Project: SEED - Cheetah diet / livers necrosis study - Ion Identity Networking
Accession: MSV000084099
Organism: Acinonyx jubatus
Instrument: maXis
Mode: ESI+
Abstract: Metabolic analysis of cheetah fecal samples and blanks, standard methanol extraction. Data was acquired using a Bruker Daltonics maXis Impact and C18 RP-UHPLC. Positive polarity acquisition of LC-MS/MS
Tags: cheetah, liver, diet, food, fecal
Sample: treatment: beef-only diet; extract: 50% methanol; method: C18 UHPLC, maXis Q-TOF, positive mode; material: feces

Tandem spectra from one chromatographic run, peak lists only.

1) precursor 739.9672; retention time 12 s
204.961:7
214.921:14
220.936:36
226.955:7
232.931:10
250.943:9
272.949:7
282.909:9
288.923:100
300.916:16
334.919:21
344.880:17
350.891:48
362.889:14
380.891:16
418.883:21
474.835:21
476.864:11
492.842:15
498.858:7
510.854:14
604.786:23

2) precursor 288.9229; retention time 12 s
84.080:9
84.958:13
90.976:100
100.076:8
110.071:11
140.916:6
158.929:7
163.970:13
164.922:15
171.150:9
172.057:7
176.895:9
186.046:5
214.918:7
220.935:14
229.155:9

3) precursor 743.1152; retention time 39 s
105.070:15
122.097:16
622.029:100
623.032:22
624.036:2
644.009:2

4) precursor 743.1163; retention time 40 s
105.069:15
106.072:3
122.096:18
123.101:5
622.029:100
623.034:17

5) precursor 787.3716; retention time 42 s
211.111:6
231.134:13
277.119:6
363.176:10
425.203:8
427.217:5
445.231:8
446.232:7
558.278:16
559.276:6
655.337:14
690.321:14
691.327:6
787.371:100

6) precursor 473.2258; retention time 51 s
116.071:13
149.071:2
161.072:4
166.053:3
179.087:3
195.077:57
196.081:7
213.088:7
223.072:100
224.076:13
232.145:5
256.128:2
294.148:6
322.145:4

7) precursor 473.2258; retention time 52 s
116.070:13
133.079:4
161.072:4
167.080:2
173.093:3
195.077:63
196.081:10
213.090:3
215.141:2
223.072:100
224.076:8
232.147:3
241.080:2
260.122:2
276.138:3
294.145:7
322.141:10
323.144:2

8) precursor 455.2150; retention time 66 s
116.070:11
122.061:3
133.075:2
149.072:2
166.049:3
179.081:4
195.078:83
196.081:7
213.090:4
223.073:100
224.076:12
232.149:3
294.145:14
322.136:4

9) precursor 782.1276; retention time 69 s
144.081:100
145.084:13
161.108:18
162.112:3
622.028:24
623.026:4

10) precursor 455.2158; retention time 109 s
70.066:2
116.071:11
122.061:3
166.048:3
166.085:2
167.084:3
179.082:4
195.077:68
196.081:10
211.113:2
223.073:100
224.077:17
248.144:2
260.142:2
294.147:10
295.145:5
322.140:7

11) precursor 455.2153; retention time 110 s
116.070:12
120.044:3
133.075:3
161.073:5
166.051:2
167.080:3
179.082:4
195.078:93
196.081:11
213.087:4
223.072:100
224.076:7
225.075:3
232.152:3
241.088:3
294.145:14
295.147:3
322.142:10
323.147:2

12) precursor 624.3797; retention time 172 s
300.157:3
393.972:3
397.208:4
455.987:2
475.994:3
477.991:5
540.007:12
558.017:4
622.028:100
